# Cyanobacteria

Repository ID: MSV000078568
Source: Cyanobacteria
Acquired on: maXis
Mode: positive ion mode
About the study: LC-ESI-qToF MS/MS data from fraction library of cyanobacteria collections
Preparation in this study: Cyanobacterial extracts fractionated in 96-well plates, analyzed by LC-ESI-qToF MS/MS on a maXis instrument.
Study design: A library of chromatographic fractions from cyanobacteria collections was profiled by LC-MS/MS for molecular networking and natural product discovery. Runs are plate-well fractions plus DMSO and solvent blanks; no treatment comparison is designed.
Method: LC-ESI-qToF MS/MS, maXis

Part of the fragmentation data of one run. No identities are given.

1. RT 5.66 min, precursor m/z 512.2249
# +++ (33-100%)
106.0240 / 121.1073 / 131.0850 / 168.1470 / 178.1092 / 198.1145 / 215.1005 / 279.1823 / 318.1340 / 333.1770 / 336.2498 / 355.2240 / 381.1992 / 382.2971 / 469.3398 / 481.2240 / 494.2451 / 497.3279

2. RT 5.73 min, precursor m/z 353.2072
# +++ (33-100%)
168.0774
# ++ (8-33%)
119.0861 / 153.0533 / 169.0816 / 170.0803 / 185.0796 / 197.0790 / 223.0965 / 233.1494 / 258.1974 / 259.2075 / 333.1732 / 335.2182 / 351.1898 / 351.2692
# + (0-8%)
142.0594 / 149.0686 / 167.0858

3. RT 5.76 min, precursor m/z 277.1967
# +++ (33-100%)
95.0844 / 107.0879 / 123.1185 / 131.0828 / 133.1064 / 137.1331 / 151.1493 / 159.1191 / 167.1037 / 171.1184 / 179.1457 / 195.1388 / 209.1531 / 211.9927 / 223.1712 / 237.1821 / 243.2092 / 265.0614

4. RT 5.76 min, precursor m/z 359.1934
# +++ (33-100%)
193.0820 / 229.0794 / 230.1272 / 233.1139 / 273.1437 / 341.2088 / 357.2008
# ++ (8-33%)
147.1238 / 176.1208 / 188.0760 / 189.0884 / 217.0844 / 261.1534 / 284.1475 / 299.1675 / 330.1221 / 339.1896 / 343.2036

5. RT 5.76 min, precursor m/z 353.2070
# +++ (33-100%)
153.0545 / 168.0784
# ++ (8-33%)
125.0586 / 139.0762 / 197.0827 / 223.0939
# + (0-8%)
169.0816 / 171.0865 / 197.1106 / 201.1759 / 215.1210 / 221.1889 / 229.0776 / 261.1823 / 274.1261 / 286.1868 / 296.2633 / 351.1076

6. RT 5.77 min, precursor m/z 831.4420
# +++ (33-100%)
367.2256 / 427.2460
# ++ (8-33%)
368.2274 / 428.2505
# + (0-8%)
307.2026 / 369.2289 / 429.2475

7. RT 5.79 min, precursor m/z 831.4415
# +++ (33-100%)
367.2246 / 427.2461
# ++ (8-33%)
368.2281 / 428.2484
# + (0-8%)
369.2281 / 429.2539

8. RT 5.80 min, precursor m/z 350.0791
# +++ (33-100%)
153.0574 / 168.0769
# ++ (8-33%)
115.0480 / 117.0713 / 123.0836 / 139.0759 / 163.0777 / 167.0730 / 169.0848 / 170.0408 / 205.0889 / 207.1025 / 219.1756 / 223.0540 / 223.0972 / 233.0583 / 233.1169 / 333.1836

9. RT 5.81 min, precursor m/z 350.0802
# +++ (33-100%)
153.0556 / 168.0785 / 223.0960
# ++ (8-33%)
97.0647 / 121.0658 / 135.0416 / 141.0677 / 167.0782 / 178.1015 / 180.9832 / 181.0796 / 197.0830 / 221.1159 / 301.2567 / 321.2030 / 325.3286 / 332.2242 / 348.2582

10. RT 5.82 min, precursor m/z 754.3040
# +++ (33-100%)
367.2248 / 427.2452
# ++ (8-33%)
368.2275 / 428.2505
# + (0-8%)
369.2293 / 429.2521

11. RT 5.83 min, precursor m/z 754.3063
# +++ (33-100%)
367.2247 / 427.2466
# ++ (8-33%)
368.2269 / 428.2488
# + (0-8%)
429.2520

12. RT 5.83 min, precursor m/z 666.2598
# +++ (33-100%)
339.1938 / 350.1050
# ++ (8-33%)
340.1960 / 351.1080 / 352.1029 / 353.1043
# + (0-8%)
354.1013

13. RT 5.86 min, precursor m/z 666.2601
# +++ (33-100%)
339.1932 / 350.1051
# ++ (8-33%)
340.1958 / 352.1030
# + (0-8%)
341.2002 / 351.1084 / 353.1071 / 354.0982

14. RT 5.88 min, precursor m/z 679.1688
# +++ (33-100%)
350.1053 / 352.1021
# ++ (8-33%)
351.1086 / 353.1057 / 354.1012

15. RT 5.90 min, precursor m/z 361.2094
# +++ (33-100%)
271.1317 / 272.1301 / 359.2231
# ++ (8-33%)
131.0852 / 135.0809 / 139.0376 / 152.0439 / 157.0963 / 215.1464 / 223.0975 / 224.1065 / 226.9456 / 259.1299 / 266.1478 / 328.1230 / 341.2173 / 342.2152 / 348.6852

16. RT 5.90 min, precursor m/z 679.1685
# +++ (33-100%)
350.1054 / 352.1030
# ++ (8-33%)
351.1078 / 353.1054
# + (0-8%)
354.1002

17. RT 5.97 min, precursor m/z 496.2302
# +++ (33-100%)
494.2517
# ++ (8-33%)
183.1039 / 247.2081 / 289.1307 / 291.0847 / 302.1328 / 310.1266 / 356.1845 / 369.6508 / 373.1799 / 378.1526 / 388.1744 / 413.2358 / 427.2403 / 440.1633 / 455.6875 / 478.2578 / 480.2683

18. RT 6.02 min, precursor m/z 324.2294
# +++ (33-100%)
144.0652
# ++ (8-33%)
98.0586 / 145.0778 / 147.1361 / 204.1131 / 248.2572 / 289.2007 / 305.2042 / 322.2342
# + (0-8%)
131.0865 / 140.1073 / 161.1351 / 167.0886 / 213.1649 / 245.2258 / 265.0197 / 267.1779 / 273.1523

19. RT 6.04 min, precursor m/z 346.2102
# +++ (33-100%)
166.0470
# ++ (8-33%)
109.0633 / 147.1168 / 148.1176 / 160.1085 / 161.1326 / 167.0496 / 171.1142 / 184.0564 / 212.0770 / 284.7150 / 286.3085 / 295.2408 / 301.2200 / 318.2163 / 343.2322 / 344.2264 / 344.2563

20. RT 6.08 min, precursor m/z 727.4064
# +++ (33-100%)
113.0593 / 143.0263 / 149.1094 / 250.1163 / 258.9207 / 297.2094 / 303.1242 / 329.1542 / 333.2275 / 354.2464 / 358.8634 / 360.2560 / 361.2339 / 386.2269 / 390.2568 / 394.1812 / 402.0928 / 723.5083

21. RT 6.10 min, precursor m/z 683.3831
# +++ (33-100%)
360.2514 / 361.2362
# ++ (8-33%)
132.0138 / 199.0904 / 205.0861 / 286.0825 / 293.9598 / 337.1393 / 345.1795 / 348.2840 / 354.1751 / 358.2148 / 359.2242 / 359.2628 / 362.2408 / 371.1713 / 387.2244 / 390.1662

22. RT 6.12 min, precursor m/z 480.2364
# +++ (33-100%)
478.2570
# ++ (8-33%)
210.1141 / 214.1185 / 220.1370 / 275.1153 / 425.3141
# + (0-8%)
150.1217 / 223.0928 / 235.0857 / 259.1384 / 302.1102 / 303.1693 / 320.2314 / 352.0330 / 463.2441 / 476.0188 / 476.9525 / 478.3242

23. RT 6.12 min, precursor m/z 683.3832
# +++ (33-100%)
149.1312 / 161.0971 / 201.0490 / 231.1036 / 293.2168 / 343.2263 / 345.2461 / 360.2501 / 361.2370 / 362.2373 / 390.2857 / 431.2017 / 510.2357 / 528.8321 / 534.1802 / 549.2150 / 641.5365 / 679.4650

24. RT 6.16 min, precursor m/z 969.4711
# +++ (33-100%)
496.2675
# ++ (8-33%)
424.2093 / 497.2715 / 498.2705
# + (0-8%)
136.0484 / 290.1322 / 302.1343 / 321.1265 / 356.1801 / 372.1772 / 382.1995 / 383.2022 / 398.1953 / 425.2113 / 478.2549 / 479.2582

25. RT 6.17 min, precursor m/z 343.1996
# +++ (33-100%)
91.0606 / 133.0836 / 142.9811 / 143.1077 / 149.0973 / 157.1021 / 161.1400 / 166.0461 / 171.7992 / 199.1551 / 283.2597 / 301.1371 / 326.2263 / 341.2084
# ++ (8-33%)
169.1040 / 190.0551 / 237.1741 / 315.1994

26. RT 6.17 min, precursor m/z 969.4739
# +++ (33-100%)
496.2668
# ++ (8-33%)
398.2017 / 424.2086 / 478.2542 / 497.2703 / 498.2693
# + (0-8%)
106.0303 / 136.0469 / 232.0984 / 234.0771 / 289.1268 / 302.1483 / 323.1934 / 382.1982 / 399.1910 / 412.2042 / 425.2100 / 479.2640

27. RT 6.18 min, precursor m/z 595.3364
# +++ (33-100%)
99.0406 / 153.1228 / 178.1519 / 209.0830 / 215.0920 / 237.0758 / 257.1020 / 269.1390 / 317.2038 / 337.2381 / 369.1880 / 375.2218 / 381.1841 / 469.3232 / 502.2321 / 507.3279 / 536.3898 / 556.3908

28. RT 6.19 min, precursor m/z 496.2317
# +++ (33-100%)
289.1279 / 302.1368 / 424.2095 / 425.2103 / 478.2553
# ++ (8-33%)
150.0277 / 233.1071 / 246.1124 / 290.1284 / 321.1216 / 356.1845 / 357.1909 / 372.1751 / 382.1996 / 398.1931 / 412.2070 / 413.2112 / 479.2596

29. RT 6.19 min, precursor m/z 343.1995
# +++ (33-100%)
107.0839 / 129.0815 / 131.0867 / 161.0971 / 161.1299 / 166.0458 / 177.1654 / 186.1531 / 199.1269 / 213.1628 / 239.0926 / 245.1104 / 287.2110 / 301.1403 / 308.2060 / 325.2150 / 335.2061 / 341.2039

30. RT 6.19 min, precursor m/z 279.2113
# +++ (33-100%)
149.0230
# ++ (8-33%)
109.1027 / 119.0841 / 150.0298 / 165.1300 / 175.1492 / 205.0858 / 245.2289 / 263.2361 / 264.2353
# + (0-8%)
97.1019 / 122.0375 / 125.1584 / 126.9812 / 135.1216 / 151.1424 / 161.0062 / 191.1345

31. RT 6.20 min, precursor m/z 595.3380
# +++ (33-100%)
147.0829 / 185.1339 / 197.0967 / 199.2280 / 201.0237 / 229.1298 / 232.0889 / 239.0925 / 271.1140 / 271.1467 / 276.2219 / 280.9005 / 295.2318 / 335.1929 / 353.2884 / 376.2128 / 387.2402 / 518.1441

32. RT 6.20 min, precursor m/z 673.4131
# +++ (33-100%)
191.0678 / 337.2333 / 359.2168 / 361.2378
# ++ (8-33%)
173.0549 / 215.1416 / 216.1086 / 232.1634 / 245.1079 / 257.1211 / 341.2057 / 346.3079 / 355.1950 / 358.2300 / 360.2202 / 362.2381 / 363.2658 / 671.4073

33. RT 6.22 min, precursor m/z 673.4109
# +++ (33-100%)
359.2192 / 361.2325
# ++ (8-33%)
152.0831 / 189.0499 / 191.0693 / 191.0933 / 235.1307 / 257.1144 / 337.2346 / 338.2407 / 341.1992 / 342.2108 / 344.2241 / 355.1884 / 360.2235 / 362.2429 / 363.2487 / 411.2564

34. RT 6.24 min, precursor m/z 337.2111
# +++ (33-100%)
235.1315
# ++ (8-33%)
149.0930 / 236.1330
# + (0-8%)
158.0813 / 163.1099 / 319.2235 / 320.2307 / 335.2207

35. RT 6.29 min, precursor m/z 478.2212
# +++ (33-100%)
115.0587 / 116.9917 / 183.0633 / 217.0747 / 218.0871 / 219.0872 / 286.1363 / 296.1195 / 300.1731 / 305.1279 / 343.6655 / 366.2158 / 368.1830 / 396.2138 / 436.6803 / 461.3659 / 462.3707 / 476.2702

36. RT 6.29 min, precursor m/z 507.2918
# +++ (33-100%)
171.0567 / 176.0680 / 183.0983 / 186.0906 / 191.1426 / 229.9284 / 232.0935 / 232.2208 / 243.1187 / 255.1281 / 328.1765 / 341.2209 / 344.2965 / 346.2040 / 405.1382 / 421.2131 / 436.2480 / 475.2678

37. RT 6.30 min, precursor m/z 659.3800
# +++ (33-100%)
341.2078
# ++ (8-33%)
319.2299 / 337.2284 / 342.2109 / 343.1310 / 343.2215 / 346.2345
# + (0-8%)
129.0746 / 145.0989 / 166.0445 / 190.0933 / 225.1627 / 227.1133 / 250.0689 / 271.0876 / 322.2316 / 361.1431 / 463.2395

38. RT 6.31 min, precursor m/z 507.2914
# +++ (33-100%)
133.1041 / 155.0703 / 179.0637 / 183.1278 / 188.0688 / 192.9954 / 199.0930 / 230.0791 / 243.1206 / 285.2114 / 291.1487 / 295.1956 / 332.0659 / 348.7070 / 369.1951 / 421.2178 / 427.1537 / 436.2062

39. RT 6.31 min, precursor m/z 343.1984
# +++ (33-100%)
341.2091
# + (0-8%)
157.0984 / 171.1138 / 299.2051 / 327.2342

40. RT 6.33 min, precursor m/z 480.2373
# +++ (33-100%)
478.2556
# ++ (8-33%)
106.0278 / 208.0542 / 340.1924 / 353.1948 / 408.2143 / 409.2238 / 424.2073 / 462.2566
# + (0-8%)
186.0934 / 322.1924 / 338.2434 / 356.1790 / 366.1969 / 407.2073 / 458.7715 / 461.3446 / 466.3665

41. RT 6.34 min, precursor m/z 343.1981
# +++ (33-100%)
341.2087
# + (0-8%)
91.0567 / 155.1067 / 160.0659 / 185.1474 / 201.1251 / 209.1346 / 229.0791 / 275.1119

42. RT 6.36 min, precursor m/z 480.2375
# +++ (33-100%)
122.0339 / 147.0611 / 164.9324 / 167.0754 / 175.0425 / 180.0661 / 209.1315 / 219.0894 / 247.1295 / 340.1843 / 369.2295 / 382.1993 / 390.7791 / 396.2345 / 408.2162 / 422.1724 / 443.7973 / 478.2508

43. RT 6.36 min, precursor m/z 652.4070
# +++ (33-100%)
334.2355 / 337.2350
# ++ (8-33%)
177.1245 / 319.2231 / 335.2383 / 338.2377 / 341.2079
# + (0-8%)
166.0996 / 174.1355 / 196.1479 / 284.2043 / 331.2180 / 332.2217 / 336.2428 / 337.0970 / 339.1890 / 342.2154 / 507.3136

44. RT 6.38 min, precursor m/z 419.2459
# +++ (33-100%)
112.0524 / 140.0368 / 189.1207 / 189.1700 / 209.0453 / 233.0461 / 242.0609 / 275.1580 / 293.1377 / 339.1695 / 341.2052 / 354.2198 / 358.1661 / 362.1986 / 371.2126 / 376.1970 / 386.2734 / 410.2357

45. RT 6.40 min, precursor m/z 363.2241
# +++ (33-100%)
193.0829 / 233.1136 / 361.2362
# ++ (8-33%)
110.0565 / 123.0815 / 152.0354 / 175.1111 / 192.0763 / 195.9587 / 223.1373 / 226.1461 / 233.0251 / 286.2643 / 286.3105 / 294.9875 / 295.1769 / 326.1220 / 359.2252

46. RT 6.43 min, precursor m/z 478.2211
# +++ (33-100%)
99.0446 / 122.0024 / 130.0463 / 216.1203 / 219.0837 / 229.0748 / 233.0768 / 276.0798 / 279.0796 / 297.1409 / 299.1058 / 325.1743 / 342.1720 / 368.2008 / 382.1986 / 435.2351 / 435.3721 / 441.2450

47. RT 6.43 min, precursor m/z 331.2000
# +++ (33-100%)
111.1162 / 119.0819 / 125.0627 / 128.0641 / 155.1085 / 165.0554 / 174.1332 / 181.0582 / 219.1493 / 221.0915 / 227.2095 / 245.2298 / 247.0923 / 263.2378 / 270.9405 / 282.2527 / 312.8795 / 329.2442

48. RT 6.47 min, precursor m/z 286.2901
# +++ (33-100%)
268.2994 / 284.2900 / 284.3336
# ++ (8-33%)
114.0918 / 121.0985 / 136.1326 / 140.1451 / 157.0994 / 190.0384 / 195.9948 / 207.1024 / 211.0898 / 229.0784 / 233.0917 / 241.1425 / 243.2355 / 269.3117 / 277.1251

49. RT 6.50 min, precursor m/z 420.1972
# +++ (33-100%)
130.0893 / 139.1155 / 169.9915 / 234.1226 / 236.1177 / 261.1612 / 263.1732 / 265.9659 / 287.1940 / 335.1876 / 339.2466 / 351.2531 / 359.2346 / 372.2177 / 397.9145 / 402.2681 / 418.2753 / 418.3429

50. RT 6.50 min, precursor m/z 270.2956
# +++ (33-100%)
223.2056 / 268.2628
# ++ (8-33%)
98.0609 / 107.0838 / 114.0854 / 127.0416 / 157.1019 / 170.1575 / 171.1179 / 171.1556 / 181.1651 / 185.0769 / 191.1811 / 227.0384 / 233.2224 / 236.2033 / 240.0779 / 251.2343

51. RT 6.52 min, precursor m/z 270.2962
# +++ (33-100%)
268.2628
# ++ (8-33%)
123.1211 / 133.0995 / 135.1178 / 137.1303 / 160.0809 / 165.0936 / 167.1372 / 175.1465 / 176.1551 / 184.1659 / 185.1743 / 203.1050 / 210.1024 / 217.0834 / 225.1835 / 230.9008 / 239.1662

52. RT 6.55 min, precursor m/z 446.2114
# +++ (33-100%)
107.0507 / 133.1008 / 134.9697 / 181.0846 / 197.0573 / 208.2233 / 222.8993 / 223.0954 / 234.1436 / 254.1468 / 308.1915 / 333.2123 / 353.1382 / 354.9763 / 372.0484 / 411.2850 / 416.1885 / 444.2301

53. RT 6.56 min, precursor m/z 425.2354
# +++ (33-100%)
197.0718 / 392.2346
# ++ (8-33%)
161.0951 / 198.0803 / 199.0693 / 214.0993 / 216.0956 / 393.2370 / 394.2337 / 395.2381
# + (0-8%)
128.0594 / 133.1013 / 143.0832 / 196.0889 / 196.1729 / 215.0983 / 423.2260 / 423.4266

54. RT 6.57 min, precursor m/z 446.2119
# +++ (33-100%)
161.0949 / 444.2254

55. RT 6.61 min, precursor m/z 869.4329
# +++ (33-100%)
446.2440
# ++ (8-33%)
447.2456 / 448.2429
# + (0-8%)
449.2455

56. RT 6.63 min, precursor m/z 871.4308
# +++ (33-100%)
446.2432
# ++ (8-33%)
447.2478 / 448.2425 / 449.2400
# + (0-8%)
448.1422 / 450.2535

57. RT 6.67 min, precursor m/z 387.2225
# +++ (33-100%)
137.0628 / 146.0591 / 147.1214 / 149.0229 / 151.1129 / 187.0145 / 215.1124 / 230.0883 / 257.1185 / 258.1176 / 283.0686 / 299.9624 / 307.2277 / 347.2598 / 366.3415 / 375.1945 / 385.2278 / 385.2892

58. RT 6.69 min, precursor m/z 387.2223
# +++ (33-100%)
176.0768 / 257.1146 / 300.2072 / 385.2931
# ++ (8-33%)
101.0051 / 103.0319 / 117.0303 / 136.1209 / 217.0803 / 221.1124 / 239.1722 / 274.2114 / 307.2216 / 316.2346 / 369.2312 / 384.2581 / 385.2320 / 385.3951

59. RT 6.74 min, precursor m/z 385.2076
# +++ (33-100%)
325.2121
# ++ (8-33%)
217.0893 / 258.1560 / 307.2220 / 326.2142
# + (0-8%)
101.0022 / 126.1415 / 164.1538 / 175.0738 / 176.0816 / 256.1334 / 259.0832 / 260.1667 / 299.1582 / 308.2268 / 349.2268 / 350.0192 / 369.2475

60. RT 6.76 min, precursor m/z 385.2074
# +++ (33-100%)
325.2126 / 326.2157
# ++ (8-33%)
258.1596 / 307.2230
# + (0-8%)
217.0831 / 256.1391 / 257.1570 / 261.1510 / 299.1629 / 327.2169 / 370.2505
